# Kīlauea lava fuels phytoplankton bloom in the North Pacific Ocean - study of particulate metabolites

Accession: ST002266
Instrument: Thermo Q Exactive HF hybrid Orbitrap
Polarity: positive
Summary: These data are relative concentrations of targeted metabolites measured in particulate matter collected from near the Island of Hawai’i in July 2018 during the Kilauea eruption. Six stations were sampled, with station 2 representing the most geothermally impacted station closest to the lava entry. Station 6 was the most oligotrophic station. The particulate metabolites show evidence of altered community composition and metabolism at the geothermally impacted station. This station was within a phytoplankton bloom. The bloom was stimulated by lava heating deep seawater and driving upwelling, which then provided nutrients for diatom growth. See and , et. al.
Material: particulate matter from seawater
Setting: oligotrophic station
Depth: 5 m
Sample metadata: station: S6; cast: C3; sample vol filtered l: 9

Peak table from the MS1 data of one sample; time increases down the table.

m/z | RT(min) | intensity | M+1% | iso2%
144.9685 | 16.28 | 3.7e4 | - | -
713.0673 | 16.29 | 1.3e5 | - | -
715.0643 | 16.29 | 1.0e5 | - | -
105.0451 | 16.29 | 9.7e4 | - | -
345.0028 | 16.30 | 4.5e4 | - | -
196.0069 | 16.35 | 7.2e4 | - | -
105.0451 | 16.36 | 9.9e4 | - | -
215.8971 | 16.39 | 5.9e4 | - | -
105.0451 | 16.42 | 1.1e5 | - | -
198.9651 | 16.45 | 9.1e4 | 18 | 78
275.8529 | 16.46 | 6.3e4 | - | -
114.5586 | 16.47 | 3.0e5 | - | -
144.9953 | 16.47 | 3.6e4 | - | -
297.9359 | 16.50 | 5.0e4 | - | -
354.9320 | 16.50 | 4.9e4 | - | -
144.9703 | 16.52 | 4.1e4 | - | -
144.9951 | 16.53 | 4.5e4 | - | -
105.0451 | 16.54 | 9.3e4 | - | -
194.0098 | 16.56 | 9.8e4 | 15 | -
144.9955 | 16.58 | 3.6e4 | - | -
144.9704 | 16.76 | 4.4e4 | - | -
144.9944 | 16.79 | 4.6e4 | - | -
224.9885 | 16.79 | 3.9e4 | - | -
144.9941 | 16.86 | 5.0e4 | - | -
144.9933 | 16.95 | 4.7e4 | - | -
144.9680 | 16.97 | 3.8e4 | - | -
317.8195 | 16.99 | 3.4e4 | - | -
110.5220 | 17.02 | 6.8e4 | - | -
144.9706 | 17.10 | 4.5e4 | - | -
144.9933 | 17.11 | 5.1e4 | - | -
110.5220 | 17.14 | 5.4e4 | - | -
110.5220 | 17.20 | 5.2e4 | - | -
144.9950 | 17.20 | 5.0e4 | - | -
110.5220 | 17.30 | 4.8e4 | - | -
110.5220 | 17.36 | 4.3e4 | - | -
148.1120 | 17.40 | 1.1e5 | - | -
174.1278 | 17.40 | 6.2e4 | - | -
178.0355 | 17.40 | 4.9e4 | - | -
182.0270 | 17.40 | 4.7e4 | - | -
134.0965 | 17.40 | 4.5e4 | - | -
180.0729 | 17.40 | 3.7e4 | - | -
256.2635 | 17.40 | 3.4e4 | - | -
232.1696 | 17.40 | 3.3e4 | - | -
158.0270 | 17.40 | 6.6e5 | 5 | 4
141.0005 | 17.40 | 4.1e5 | 7 | 4
199.1805 | 17.40 | 3.5e5 | 10 | -
187.1264 | 17.40 | 2.9e5 | 8 | -
228.2322 | 17.40 | 2.1e5 | 19 | -
144.1384 | 17.40 | 1.6e5 | 7 | -
198.1853 | 17.40 | 1.5e5 | 13 | 23
186.1853 | 17.40 | 1.5e5 | 11 | -
309.1309 | 17.40 | 1.2e5 | 13 | -
158.1540 | 17.40 | 1.1e5 | - | -
215.0895 | 17.40 | 1.1e5 | - | -
391.2843 | 17.40 | 1.1e5 | 26 | -
279.1591 | 17.40 | 1.0e5 | 21 | -
140.1434 | 17.40 | 9.5e4 | - | -
163.1328 | 17.40 | 9.4e4 | - | -
202.1226 | 17.40 | 7.4e4 | - | -
250.9879 | 17.40 | 7.0e4 | - | -
199.0536 | 17.40 | 5.8e4 | - | -
192.1383 | 17.40 | 5.5e4 | - | -
128.1071 | 17.40 | 5.3e4 | - | -
215.0867 | 17.40 | 5.2e4 | - | -
116.1073 | 17.40 | 4.9e4 | - | -
231.1162 | 17.40 | 4.6e4 | - | -
133.0795 | 17.40 | 3.8e4 | - | -
172.1695 | 17.40 | 3.5e4 | - | -
110.0716 | 17.41 | 7.1e4 | - | -
111.0920 | 17.42 | 8.6e4 | - | -
126.1027 | 17.42 | 3.8e4 | - | -
104.1074 | 17.43 | 1.4e5 | - | -
216.0937 | 17.43 | 3.9e4 | - | -
110.5220 | 17.46 | 4.2e4 | - | -
179.0637 | 17.48 | 5.1e4 | - | -
281.9582 | 17.50 | 3.6e4 | - | -
315.8224 | 17.50 | 3.3e4 | - | -
347.9611 | 17.53 | 3.6e4 | - | -
171.0997 | 17.54 | 3.3e4 | - | -
110.5220 | 17.56 | 4.2e4 | - | -
173.0785 | 17.57 | 3.9e4 | - | -
514.6303 | 17.60 | 3.4e4 | - | -
138.9065 | 17.64 | 6.3e4 | - | -
170.0964 | 17.64 | 2.2e5 | - | -
169.0886 | 17.64 | 4.3e4 | - | -
341.0087 | 17.64 | 3.3e4 | - | -
225.1961 | 17.66 | 6.8e4 | - | -
254.8237 | 17.66 | 3.4e4 | - | -
256.8207 | 17.68 | 4.2e4 | - | -
722.0168 | 17.69 | 4.3e4 | - | -
298.7874 | 17.70 | 8.0e4 | - | -
720.9810 | 17.70 | 4.7e4 | - | -
162.9070 | 17.70 | 9.4e4 | - | -
203.9336 | 17.70 | 7.1e4 | - | -
343.0057 | 17.70 | 5.4e4 | - | -
121.9746 | 17.71 | 3.5e4 | - | -
144.9948 | 17.75 | 4.4e4 | - | -
296.7903 | 17.77 | 8.1e4 | 19 | -
196.8651 | 17.77 | 6.0e4 | - | -
724.9752 | 17.77 | 4.4e4 | - | -
